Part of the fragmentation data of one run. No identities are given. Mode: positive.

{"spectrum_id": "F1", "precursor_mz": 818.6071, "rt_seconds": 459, "x": [71.049, 86.062, 146.956, 184.052, 438.185, 613.553, 614.563, 635.544, 636.543, 759.530, 760.537, 761.536, 816.494, 818.607], "height": [6, 6, 27, 35, 5, 16, 5, 22, 11, 100, 51, 12, 6, 70]}

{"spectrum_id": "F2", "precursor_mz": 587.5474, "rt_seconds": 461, "x": [179.052, 181.061, 324.136, 333.165, 411.049, 437.180, 455.228, 476.006, 484.210, 511.228, 527.214, 543.240, 558.017, 587.548], "height": [2, 1, 1, 1, 1, 1, 2, 2, 1, 1, 1, 1, 2, 100]}

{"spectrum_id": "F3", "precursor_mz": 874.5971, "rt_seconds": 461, "x": [120.938, 184.054, 207.981, 667.606, 668.609, 685.623, 686.612, 689.588, 690.586, 707.592, 787.558, 788.570, 818.607, 874.591], "height": [9, 33, 100, 29, 14, 12, 11, 7, 11, 7, 18, 9, 8, 46]}

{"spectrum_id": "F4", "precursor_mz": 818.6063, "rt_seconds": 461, "x": [86.065, 107.057, 141.141, 146.957, 184.054, 613.558, 614.559, 635.541, 636.539, 759.534, 760.537, 761.537, 816.588, 818.605], "height": [11, 6, 6, 32, 44, 20, 11, 39, 21, 100, 58, 12, 6, 98]}

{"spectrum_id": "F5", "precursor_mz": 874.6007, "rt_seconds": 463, "x": [120.938, 184.052, 207.981, 667.605, 668.610, 669.610, 685.616, 686.611, 687.610, 689.580, 787.557, 818.592, 872.584, 874.598], "height": [7, 22, 100, 25, 10, 6, 6, 13, 5, 13, 16, 5, 5, 53]}

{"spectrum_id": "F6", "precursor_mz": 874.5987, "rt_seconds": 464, "x": [120.938, 184.051, 207.979, 534.319, 667.603, 668.611, 685.611, 686.617, 687.619, 689.591, 690.582, 787.561, 818.600, 874.599], "height": [8, 26, 100, 9, 29, 12, 6, 20, 7, 9, 11, 8, 10, 48]}

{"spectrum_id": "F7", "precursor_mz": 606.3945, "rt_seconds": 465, "x": [133.063, 158.942, 200.934, 218.907, 221.056, 249.094, 309.118, 314.845, 336.828, 336.907, 460.935, 603.523, 603.865, 606.398], "height": [4, 3, 6, 3, 3, 3, 4, 3, 4, 4, 3, 4, 3, 100]}

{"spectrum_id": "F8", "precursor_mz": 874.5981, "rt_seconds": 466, "x": [184.052, 207.979, 667.603, 668.607, 685.613, 686.620, 689.586, 787.560, 818.610, 872.658, 874.599], "height": [22, 100, 21, 8, 8, 8, 6, 14, 7, 5, 30]}

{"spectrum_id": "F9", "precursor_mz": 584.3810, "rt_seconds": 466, "x": [204.039, 223.080, 252.867, 267.107, 311.287, 314.986, 343.174, 361.258, 385.217, 521.328, 558.019, 581.282, 581.349, 584.383], "height": [3, 4, 3, 7, 3, 3, 3, 3, 3, 4, 6, 4, 4, 100]}

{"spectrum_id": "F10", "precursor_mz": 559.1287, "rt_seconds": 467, "x": [144.049, 225.048, 312.288, 343.185, 447.298, 467.319, 493.391, 559.130], "height": [1, 1, 1, 1, 1, 1, 1, 100]}

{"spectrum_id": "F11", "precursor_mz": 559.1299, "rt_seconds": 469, "x": [128.928, 184.868, 197.099, 559.130], "height": [1, 1, 1, 100]}

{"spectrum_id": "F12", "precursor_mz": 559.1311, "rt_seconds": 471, "x": [123.057, 132.961, 184.868, 313.078, 392.780, 559.130], "height": [2, 2, 2, 2, 2, 100]}

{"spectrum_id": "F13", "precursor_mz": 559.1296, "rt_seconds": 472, "x": [181.061, 184.868, 291.143, 411.197, 559.130], "height": [4, 5, 3, 3, 100]}

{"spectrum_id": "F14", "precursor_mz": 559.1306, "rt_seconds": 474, "x": [95.055, 177.023, 226.930, 320.851, 431.355, 557.373, 559.132], "height": [8, 5, 5, 6, 5, 8, 100]}

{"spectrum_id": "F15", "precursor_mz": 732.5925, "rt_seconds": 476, "x": [184.052, 185.055, 321.303, 325.265, 339.282, 361.263, 732.597], "height": [100, 5, 9, 6, 5, 10, 11]}

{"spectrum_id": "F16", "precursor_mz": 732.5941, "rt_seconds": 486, "x": [184.052, 185.056, 321.303, 325.263, 339.283, 361.265, 732.589], "height": [100, 8, 11, 5, 6, 10, 7]}

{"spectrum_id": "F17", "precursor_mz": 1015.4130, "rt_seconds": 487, "x": [226.935, 250.128, 305.969, 369.185, 539.264, 696.506, 818.594, 1015.415], "height": [1, 1, 1, 1, 1, 1, 4, 100]}

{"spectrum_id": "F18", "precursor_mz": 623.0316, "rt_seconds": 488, "x": [289.930, 331.943, 351.951, 353.947, 393.963, 413.971, 415.965, 455.983, 475.990, 477.984, 540.004, 541.007, 558.014, 623.032], "height": [6, 10, 7, 5, 18, 10, 11, 17, 17, 31, 80, 10, 27, 100]}

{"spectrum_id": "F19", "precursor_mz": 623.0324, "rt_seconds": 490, "x": [289.930, 331.944, 351.951, 393.965, 413.971, 415.967, 455.983, 457.982, 475.991, 477.985, 540.005, 541.009, 558.017, 623.032], "height": [5, 9, 5, 17, 10, 10, 15, 6, 18, 32, 89, 10, 29, 100]}

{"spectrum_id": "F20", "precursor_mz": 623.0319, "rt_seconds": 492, "x": [269.925, 289.931, 331.943, 351.951, 393.964, 413.972, 415.966, 455.984, 475.989, 477.985, 540.004, 541.006, 558.015, 623.031], "height": [4, 5, 10, 8, 14, 9, 10, 15, 15, 31, 78, 9, 24, 100]}

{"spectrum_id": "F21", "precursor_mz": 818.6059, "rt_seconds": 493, "x": [86.063, 146.958, 184.053, 185.055, 613.553, 614.549, 622.550, 635.541, 636.545, 759.533, 760.536, 761.543, 816.634, 818.607], "height": [17, 24, 100, 7, 8, 5, 4, 22, 13, 89, 37, 15, 5, 51]}

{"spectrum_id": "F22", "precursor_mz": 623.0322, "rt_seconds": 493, "x": [289.929, 331.944, 351.952, 393.963, 413.971, 415.967, 455.984, 457.979, 475.991, 477.986, 540.004, 541.007, 558.016, 623.032], "height": [6, 9, 6, 17, 13, 11, 15, 5, 17, 30, 82, 8, 26, 100]}

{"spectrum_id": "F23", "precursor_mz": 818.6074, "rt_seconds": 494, "x": [146.958, 184.052, 185.056, 613.552, 614.561, 622.557, 635.539, 636.535, 759.531, 760.539, 761.548, 762.537, 818.606], "height": [28, 100, 7, 11, 4, 4, 19, 7, 68, 40, 17, 6, 49]}

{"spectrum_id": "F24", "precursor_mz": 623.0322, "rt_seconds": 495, "x": [289.930, 331.944, 351.949, 393.964, 413.971, 415.966, 455.982, 457.980, 475.991, 477.986, 540.004, 541.005, 558.016, 623.032], "height": [7, 10, 8, 19, 11, 12, 16, 5, 18, 34, 87, 9, 31, 100]}

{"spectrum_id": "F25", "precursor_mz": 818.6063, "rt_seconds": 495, "x": [86.063, 113.105, 146.958, 184.053, 613.553, 635.534, 636.544, 637.546, 759.534, 760.542, 761.538, 816.596, 818.604], "height": [5, 4, 18, 100, 10, 20, 12, 4, 65, 41, 14, 4, 44]}

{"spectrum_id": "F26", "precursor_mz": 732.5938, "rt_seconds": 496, "x": [184.053, 185.055, 321.305, 325.262, 339.283, 361.265, 729.618, 732.593], "height": [100, 10, 14, 5, 5, 9, 5, 9]}

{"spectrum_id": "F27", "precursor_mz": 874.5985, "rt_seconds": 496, "x": [85.067, 120.937, 184.054, 207.980, 667.603, 668.606, 685.616, 686.617, 689.586, 787.569, 788.566, 813.586, 872.658, 874.595], "height": [6, 12, 16, 100, 27, 19, 8, 15, 11, 13, 11, 11, 6, 53]}

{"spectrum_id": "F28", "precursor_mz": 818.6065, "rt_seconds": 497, "x": [86.063, 146.958, 184.053, 346.782, 613.554, 614.549, 635.536, 636.541, 759.529, 760.537, 761.542, 816.594, 818.611], "height": [4, 19, 100, 5, 6, 6, 12, 10, 68, 34, 6, 5, 43]}

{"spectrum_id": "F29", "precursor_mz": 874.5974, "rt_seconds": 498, "x": [85.067, 120.938, 184.051, 207.980, 667.606, 668.603, 685.613, 686.618, 687.624, 689.587, 787.570, 813.572, 872.655, 874.595], "height": [11, 5, 13, 100, 24, 10, 8, 10, 5, 11, 9, 6, 6, 42]}

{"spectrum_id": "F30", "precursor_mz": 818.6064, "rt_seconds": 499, "x": [86.063, 146.957, 184.052, 185.058, 613.553, 614.561, 635.541, 636.533, 757.515, 759.535, 760.537, 761.537, 818.605], "height": [6, 18, 100, 6, 8, 5, 18, 7, 4, 57, 27, 9, 34]}

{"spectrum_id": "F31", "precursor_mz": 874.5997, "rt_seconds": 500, "x": [109.991, 184.051, 207.979, 415.316, 667.608, 668.606, 685.608, 686.618, 689.581, 690.590, 787.569, 788.559, 814.579, 874.600], "height": [6, 11, 100, 8, 25, 14, 9, 11, 9, 7, 15, 7, 9, 33]}

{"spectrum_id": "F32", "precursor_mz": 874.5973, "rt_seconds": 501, "x": [85.069, 120.938, 141.139, 184.053, 207.979, 667.605, 668.602, 685.620, 686.615, 689.588, 690.590, 787.569, 813.574, 874.597], "height": [7, 5, 7, 10, 100, 24, 16, 6, 11, 11, 6, 10, 8, 39]}

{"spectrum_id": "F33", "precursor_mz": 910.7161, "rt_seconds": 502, "x": [104.076, 132.078, 133.077, 184.052, 207.990, 226.931, 390.026, 667.609, 668.610, 768.594, 892.598, 908.602, 908.708, 910.717], "height": [10, 2, 2, 4, 3, 3, 8, 4, 3, 2, 3, 2, 3, 100]}

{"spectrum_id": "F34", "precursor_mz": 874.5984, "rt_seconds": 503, "x": [85.067, 120.938, 184.053, 207.980, 667.602, 668.604, 685.617, 686.618, 689.587, 787.566, 788.573, 813.589, 872.663, 874.599], "height": [7, 8, 6, 100, 29, 13, 6, 16, 11, 18, 5, 9, 9, 42]}

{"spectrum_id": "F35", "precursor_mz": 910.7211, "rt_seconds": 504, "x": [97.033, 104.076, 132.076, 184.054, 207.996, 283.008, 390.021, 451.258, 530.525, 667.608, 669.611, 768.593, 908.774, 910.720], "height": [3, 11, 2, 5, 3, 4, 7, 2, 5, 4, 2, 3, 2, 100]}

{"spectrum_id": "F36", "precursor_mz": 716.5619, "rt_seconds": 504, "x": [97.070, 109.071, 135.092, 184.052, 233.212, 251.224, 307.289, 321.306, 325.264, 326.271, 392.286, 393.288, 575.539, 713.413], "height": [5, 5, 5, 47, 6, 15, 7, 9, 100, 23, 14, 6, 8, 5]}

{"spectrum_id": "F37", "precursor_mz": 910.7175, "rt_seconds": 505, "x": [104.077, 132.075, 161.106, 184.051, 203.160, 207.980, 361.275, 390.027, 548.542, 667.609, 668.595, 708.603, 908.731, 910.716], "height": [13, 5, 3, 9, 3, 7, 3, 17, 5, 3, 4, 3, 4, 100]}

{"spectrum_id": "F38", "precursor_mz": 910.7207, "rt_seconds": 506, "x": [104.076, 132.077, 184.052, 190.052, 207.975, 283.005, 289.107, 307.293, 390.031, 667.606, 768.586, 908.498, 908.565, 910.718], "height": [12, 5, 6, 3, 6, 4, 3, 3, 8, 3, 4, 3, 3, 100]}

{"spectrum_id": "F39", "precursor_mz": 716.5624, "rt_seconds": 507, "x": [97.033, 97.070, 123.015, 149.105, 184.052, 233.212, 251.223, 294.303, 307.287, 325.262, 326.263, 392.287, 575.536, 577.547], "height": [6, 6, 6, 5, 57, 10, 11, 7, 5, 100, 6, 17, 7, 7]}

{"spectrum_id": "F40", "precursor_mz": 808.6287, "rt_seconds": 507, "x": [128.115, 184.053, 185.055, 196.054, 415.310, 665.584, 666.595, 667.605, 668.618], "height": [5, 100, 4, 10, 9, 5, 4, 6, 4]}

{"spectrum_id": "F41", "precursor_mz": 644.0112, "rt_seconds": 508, "x": [126.006, 181.061, 264.255, 280.246, 335.170, 342.217, 500.479, 502.493, 503.500, 520.503, 521.543, 642.424], "height": [4, 4, 13, 7, 4, 4, 5, 16, 5, 12, 5, 100]}

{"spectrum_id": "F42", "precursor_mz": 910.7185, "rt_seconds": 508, "x": [104.076, 132.077, 184.050, 207.982, 221.095, 323.135, 390.028, 587.549, 667.597, 768.572, 769.605, 846.648, 892.603, 910.717], "height": [23, 3, 4, 4, 2, 2, 6, 2, 4, 2, 3, 2, 3, 100]}

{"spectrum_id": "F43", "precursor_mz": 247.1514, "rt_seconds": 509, "x": [124.059, 135.942, 148.064, 149.062, 161.076, 165.095], "height": [100, 12, 23, 5, 5, 13]}

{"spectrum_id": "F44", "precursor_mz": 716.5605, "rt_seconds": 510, "x": [135.092, 155.084, 184.053, 207.194, 215.147, 233.211, 251.221, 294.303, 307.288, 325.264, 326.270, 392.285, 393.287, 575.543], "height": [7, 8, 82, 7, 5, 8, 11, 8, 11, 100, 23, 17, 7, 6]}

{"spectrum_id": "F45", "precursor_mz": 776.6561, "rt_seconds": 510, "x": [163.984, 168.056, 184.053, 185.056, 201.149, 305.200, 758.643, 773.625, 774.547, 774.645, 776.656], "height": [6, 7, 100, 11, 4, 5, 8, 9, 6, 10, 48]}

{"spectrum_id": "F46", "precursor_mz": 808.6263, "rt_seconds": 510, "x": [184.053, 185.057, 196.054, 385.264, 667.598, 808.632], "height": [100, 8, 12, 4, 7, 11]}

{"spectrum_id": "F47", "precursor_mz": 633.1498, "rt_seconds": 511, "x": [184.865, 185.869, 219.078, 251.119, 252.858, 271.193, 283.249, 294.847, 311.173, 311.281, 446.703, 631.279, 631.437, 633.151], "height": [2, 1, 1, 1, 1, 1, 2, 1, 1, 1, 1, 1, 1, 100]}

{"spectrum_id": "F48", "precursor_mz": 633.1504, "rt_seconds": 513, "x": [184.867, 191.005, 217.027, 223.046, 225.042, 286.995, 301.050, 357.057, 633.149], "height": [1, 1, 1, 1, 1, 1, 1, 1, 100]}

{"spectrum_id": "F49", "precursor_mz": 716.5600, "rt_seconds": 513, "x": [97.070, 111.086, 121.073, 135.092, 184.052, 184.865, 233.212, 251.224, 307.288, 321.305, 325.263, 326.270, 392.284, 575.539], "height": [8, 6, 6, 9, 55, 6, 10, 15, 16, 7, 100, 28, 17, 7]}

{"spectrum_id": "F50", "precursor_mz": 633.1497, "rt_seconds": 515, "x": [184.047, 184.865, 193.069, 197.059, 343.185, 346.776, 357.059, 631.352, 633.151], "height": [2, 2, 3, 2, 2, 3, 3, 2, 100]}

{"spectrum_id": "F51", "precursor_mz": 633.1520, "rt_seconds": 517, "x": [184.867, 210.069, 297.116, 311.283, 312.137, 319.121, 339.191, 346.782, 357.066, 421.317, 434.246, 633.151], "height": [3, 3, 3, 3, 3, 3, 3, 4, 5, 3, 3, 100]}

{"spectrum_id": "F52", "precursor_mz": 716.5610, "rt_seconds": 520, "x": [97.070, 184.052, 233.213, 251.220, 252.228, 294.302, 307.288, 321.305, 325.264, 326.268, 339.280, 392.284, 393.289, 575.541], "height": [7, 57, 9, 10, 9, 7, 14, 13, 100, 26, 9, 23, 8, 7]}

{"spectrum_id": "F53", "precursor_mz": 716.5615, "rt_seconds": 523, "x": [97.071, 109.071, 135.091, 184.053, 233.213, 251.223, 294.302, 307.290, 325.264, 326.264, 327.268, 392.285, 466.331, 575.538], "height": [6, 5, 9, 57, 11, 16, 8, 9, 100, 22, 6, 15, 5, 9]}

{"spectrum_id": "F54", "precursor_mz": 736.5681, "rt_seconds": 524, "x": [182.037, 184.053, 185.057, 203.159, 307.286, 311.245, 313.266, 339.280, 361.264, 376.290, 613.555, 695.503, 696.499, 733.602], "height": [24, 100, 16, 13, 10, 14, 11, 19, 69, 18, 24, 10, 9, 16]}

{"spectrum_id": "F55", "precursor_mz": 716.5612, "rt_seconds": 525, "x": [93.037, 135.094, 184.052, 233.212, 251.224, 294.303, 325.264, 326.268, 360.313, 369.340, 392.287, 393.290, 413.262, 575.551], "height": [6, 9, 54, 21, 8, 6, 100, 20, 7, 7, 17, 7, 8, 6]}

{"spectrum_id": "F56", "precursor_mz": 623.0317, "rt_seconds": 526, "x": [331.944, 351.950, 393.962, 413.971, 415.965, 455.982, 457.978, 475.990, 477.984, 478.987, 540.004, 541.006, 558.016, 623.032], "height": [7, 4, 15, 10, 11, 12, 5, 16, 28, 4, 86, 10, 26, 100]}

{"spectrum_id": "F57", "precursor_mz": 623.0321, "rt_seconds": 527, "x": [289.931, 291.927, 331.944, 351.952, 393.964, 413.971, 415.966, 455.982, 475.990, 477.985, 540.004, 541.007, 558.014, 623.032], "height": [5, 5, 8, 7, 17, 13, 10, 14, 17, 25, 76, 10, 27, 100]}

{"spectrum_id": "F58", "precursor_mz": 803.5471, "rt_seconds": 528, "x": [95.052, 97.070, 184.053, 185.057, 196.055, 301.130, 375.247, 413.260, 414.262, 415.309, 667.604, 799.641, 800.618, 801.610], "height": [7, 6, 100, 16, 8, 6, 5, 79, 25, 6, 9, 5, 11, 6]}

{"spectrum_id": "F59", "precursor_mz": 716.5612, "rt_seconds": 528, "x": [83.052, 121.072, 184.053, 251.222, 294.304, 307.288, 321.305, 325.149, 325.264, 326.267, 392.284, 393.287, 413.253, 575.548], "height": [6, 6, 63, 13, 6, 20, 8, 6, 100, 19, 19, 10, 8, 8]}

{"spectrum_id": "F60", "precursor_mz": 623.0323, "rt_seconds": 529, "x": [331.946, 351.951, 393.964, 395.960, 413.971, 415.966, 455.983, 457.979, 475.991, 477.986, 540.004, 541.007, 558.016, 623.032], "height": [9, 7, 18, 5, 10, 11, 16, 5, 16, 33, 82, 10, 26, 100]}

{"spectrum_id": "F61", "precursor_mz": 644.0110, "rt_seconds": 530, "x": [262.239, 264.255, 280.250, 339.182, 341.200, 346.780, 500.480, 502.491, 518.491, 519.496, 520.516, 521.510, 641.421, 642.417], "height": [19, 12, 10, 10, 20, 12, 26, 13, 40, 14, 15, 12, 100, 45]}

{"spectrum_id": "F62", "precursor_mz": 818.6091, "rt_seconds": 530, "x": [86.061, 113.105, 146.958, 184.052, 184.871, 613.566, 614.560, 635.541, 636.544, 637.547, 759.534, 760.536, 761.538, 818.606], "height": [4, 5, 27, 100, 4, 10, 8, 24, 15, 5, 82, 34, 18, 53]}

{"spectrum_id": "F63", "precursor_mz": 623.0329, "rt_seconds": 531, "x": [289.931, 331.945, 351.952, 393.965, 413.972, 415.966, 455.984, 457.979, 475.989, 477.986, 540.004, 541.008, 558.016, 623.031], "height": [5, 10, 5, 15, 12, 12, 15, 6, 17, 27, 74, 8, 24, 100]}

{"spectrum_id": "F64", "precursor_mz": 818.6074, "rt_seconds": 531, "x": [86.063, 128.114, 146.958, 184.053, 613.557, 614.556, 635.533, 636.539, 759.535, 760.535, 761.542, 762.553, 816.622, 818.609], "height": [9, 11, 19, 100, 15, 7, 24, 14, 82, 43, 6, 8, 6, 61]}

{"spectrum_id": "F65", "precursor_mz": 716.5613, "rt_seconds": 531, "x": [95.055, 97.070, 184.053, 184.869, 251.219, 294.270, 294.301, 307.285, 325.263, 326.270, 392.283, 393.290, 575.542, 576.537], "height": [10, 10, 64, 8, 17, 7, 12, 17, 100, 37, 23, 8, 9, 9]}

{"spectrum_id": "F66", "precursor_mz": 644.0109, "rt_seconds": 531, "x": [123.017, 184.867, 262.237, 264.253, 280.250, 284.801, 500.482, 501.479, 502.495, 518.491, 519.487, 520.506, 641.409, 642.421], "height": [22, 28, 50, 25, 70, 22, 92, 34, 36, 100, 33, 27, 40, 48]}

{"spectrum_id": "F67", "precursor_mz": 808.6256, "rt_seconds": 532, "x": [128.116, 184.053, 185.055, 196.056, 197.053, 415.317, 667.600, 668.609, 806.695, 808.629], "height": [5, 100, 6, 12, 4, 8, 23, 13, 9, 13]}

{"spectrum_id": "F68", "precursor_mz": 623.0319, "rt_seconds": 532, "x": [289.931, 331.943, 351.951, 393.965, 413.971, 415.966, 455.983, 457.981, 475.989, 477.986, 540.004, 541.006, 558.015, 623.032], "height": [4, 7, 7, 15, 9, 9, 14, 4, 14, 24, 72, 7, 22, 100]}

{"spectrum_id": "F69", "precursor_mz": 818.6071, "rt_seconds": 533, "x": [85.068, 146.957, 184.053, 185.055, 613.546, 614.555, 635.535, 636.540, 759.532, 760.539, 761.536, 816.585, 816.669, 818.611], "height": [6, 19, 100, 9, 7, 10, 20, 9, 68, 38, 13, 7, 4, 49]}

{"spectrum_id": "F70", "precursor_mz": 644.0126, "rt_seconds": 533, "x": [262.239, 264.257, 280.252, 284.792, 339.180, 341.203, 500.477, 501.482, 502.490, 518.491, 519.494, 520.505, 641.423, 642.420], "height": [58, 29, 12, 13, 12, 16, 39, 22, 30, 49, 28, 26, 100, 82]}

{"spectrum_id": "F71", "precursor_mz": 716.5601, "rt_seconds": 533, "x": [81.035, 121.071, 184.053, 233.209, 251.222, 294.305, 307.285, 308.292, 321.307, 325.264, 326.270, 392.286, 393.287, 577.544], "height": [9, 6, 50, 8, 14, 7, 8, 6, 8, 100, 14, 27, 6, 7]}

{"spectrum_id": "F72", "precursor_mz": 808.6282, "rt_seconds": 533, "x": [86.062, 128.117, 184.053, 185.053, 196.052, 385.268, 415.313, 667.604, 668.605, 806.681, 808.628], "height": [4, 5, 100, 4, 11, 6, 7, 18, 13, 5, 17]}

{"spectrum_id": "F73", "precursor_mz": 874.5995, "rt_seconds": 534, "x": [120.937, 207.979, 667.602, 668.606, 685.619, 686.619, 689.581, 690.594, 787.566, 788.570, 813.579, 814.581, 872.650, 874.596], "height": [8, 100, 30, 12, 11, 12, 10, 7, 13, 6, 13, 7, 10, 40]}

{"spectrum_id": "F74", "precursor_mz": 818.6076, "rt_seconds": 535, "x": [86.062, 146.958, 184.052, 185.058, 613.556, 614.568, 635.538, 636.536, 637.530, 759.532, 760.537, 761.546, 816.654, 818.608], "height": [6, 14, 100, 7, 11, 7, 31, 10, 7, 71, 51, 10, 7, 46]}

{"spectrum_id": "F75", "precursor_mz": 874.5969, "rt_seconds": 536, "x": [120.938, 184.053, 207.980, 667.606, 668.610, 685.608, 686.620, 689.587, 690.594, 787.560, 788.565, 813.581, 872.652, 874.599], "height": [5, 6, 100, 23, 15, 6, 13, 7, 10, 7, 6, 10, 6, 40]}

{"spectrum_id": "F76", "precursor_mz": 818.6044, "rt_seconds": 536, "x": [86.064, 128.115, 146.956, 184.052, 184.873, 185.054, 613.556, 614.553, 635.533, 636.548, 759.534, 760.537, 761.541, 818.607], "height": [8, 10, 31, 100, 6, 7, 16, 10, 25, 16, 86, 44, 14, 78]}

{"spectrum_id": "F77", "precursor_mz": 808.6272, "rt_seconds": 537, "x": [128.117, 184.053, 185.057, 196.055, 385.266, 415.312, 416.318, 437.185, 665.591, 667.604, 668.612, 805.698, 806.695], "height": [4, 100, 5, 11, 7, 6, 4, 5, 4, 20, 12, 5, 8]}

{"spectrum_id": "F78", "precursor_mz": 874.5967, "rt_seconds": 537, "x": [120.938, 184.051, 207.980, 667.604, 668.606, 685.615, 686.621, 689.586, 787.558, 788.566, 813.585, 814.577, 872.663, 874.599], "height": [9, 6, 100, 29, 13, 6, 11, 11, 12, 5, 10, 6, 8, 35]}

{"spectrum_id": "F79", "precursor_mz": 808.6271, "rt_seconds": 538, "x": [184.052, 185.056, 196.053, 385.267, 415.315, 667.607, 668.612, 669.621, 805.692, 806.706, 808.634], "height": [100, 4, 8, 5, 6, 23, 9, 5, 5, 8, 12]}

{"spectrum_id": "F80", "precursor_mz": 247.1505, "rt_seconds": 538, "x": [98.032, 107.031, 109.036, 124.059, 125.066, 132.054, 133.942, 148.063, 149.069, 150.940, 163.070, 165.088], "height": [7, 10, 5, 100, 10, 5, 5, 22, 8, 5, 5, 12]}

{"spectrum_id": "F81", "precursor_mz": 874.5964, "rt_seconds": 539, "x": [120.939, 184.052, 207.980, 667.604, 668.608, 686.617, 689.584, 690.591, 787.563, 788.569, 813.578, 814.580, 872.652, 874.595], "height": [6, 9, 100, 25, 14, 8, 20, 5, 12, 7, 15, 6, 8, 36]}

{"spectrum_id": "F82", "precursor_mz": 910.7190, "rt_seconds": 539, "x": [104.076, 132.076, 184.052, 284.801, 361.266, 667.602, 668.609, 768.597, 769.622, 846.635, 892.614, 907.687, 908.707, 910.719], "height": [11, 2, 1, 2, 1, 6, 2, 2, 1, 3, 2, 2, 2, 100]}

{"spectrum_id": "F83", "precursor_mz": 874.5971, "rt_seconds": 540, "x": [120.937, 146.957, 207.979, 667.604, 668.606, 685.616, 686.619, 689.584, 690.586, 787.566, 813.581, 814.583, 872.659, 874.599], "height": [8, 6, 100, 38, 18, 9, 12, 17, 7, 13, 12, 10, 16, 35]}

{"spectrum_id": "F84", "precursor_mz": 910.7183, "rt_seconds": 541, "x": [104.076, 132.078, 184.053, 207.982, 626.440, 658.511, 667.601, 669.607, 723.591, 846.635, 892.600, 908.707, 908.772, 910.718], "height": [9, 3, 4, 3, 2, 1, 4, 2, 2, 2, 3, 3, 1, 100]}

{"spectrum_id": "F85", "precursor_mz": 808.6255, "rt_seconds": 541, "x": [128.116, 184.053, 196.052, 385.267, 415.315, 667.605, 668.607, 805.690, 806.689, 808.630], "height": [5, 100, 10, 5, 7, 25, 16, 4, 7, 17]}

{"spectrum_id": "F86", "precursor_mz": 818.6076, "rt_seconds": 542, "x": [86.063, 146.957, 184.052, 613.554, 635.540, 636.542, 759.532, 760.534, 761.541, 818.606], "height": [6, 27, 34, 11, 27, 15, 100, 41, 12, 70]}

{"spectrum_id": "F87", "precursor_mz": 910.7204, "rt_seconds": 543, "x": [104.076, 105.079, 132.076, 178.087, 184.053, 207.981, 329.154, 629.240, 655.568, 667.600, 724.597, 770.616, 908.726, 910.718], "height": [8, 2, 6, 3, 3, 3, 2, 2, 2, 4, 2, 1, 1, 100]}

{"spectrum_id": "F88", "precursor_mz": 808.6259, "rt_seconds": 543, "x": [184.052, 196.054, 415.313, 665.583, 667.602, 668.605, 806.700, 808.637], "height": [100, 11, 8, 5, 25, 8, 6, 12]}

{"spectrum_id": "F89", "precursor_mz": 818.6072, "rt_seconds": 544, "x": [86.063, 146.957, 184.052, 613.555, 614.562, 635.538, 636.541, 759.532, 760.534, 761.536, 818.607], "height": [6, 23, 24, 12, 6, 29, 17, 100, 54, 15, 65]}

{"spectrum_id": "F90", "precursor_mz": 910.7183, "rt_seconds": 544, "x": [104.077, 132.075, 184.055, 219.034, 284.802, 393.153, 415.315, 668.599, 707.605, 818.613, 908.536, 908.618, 908.737, 910.716], "height": [14, 6, 4, 1, 1, 1, 2, 1, 1, 2, 2, 1, 2, 100]}

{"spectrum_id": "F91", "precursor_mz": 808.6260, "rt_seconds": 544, "x": [128.117, 184.052, 196.054, 415.315, 667.606, 668.607, 805.690, 806.691], "height": [4, 100, 23, 9, 25, 13, 5, 8]}

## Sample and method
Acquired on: maXis
Run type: standard
Project: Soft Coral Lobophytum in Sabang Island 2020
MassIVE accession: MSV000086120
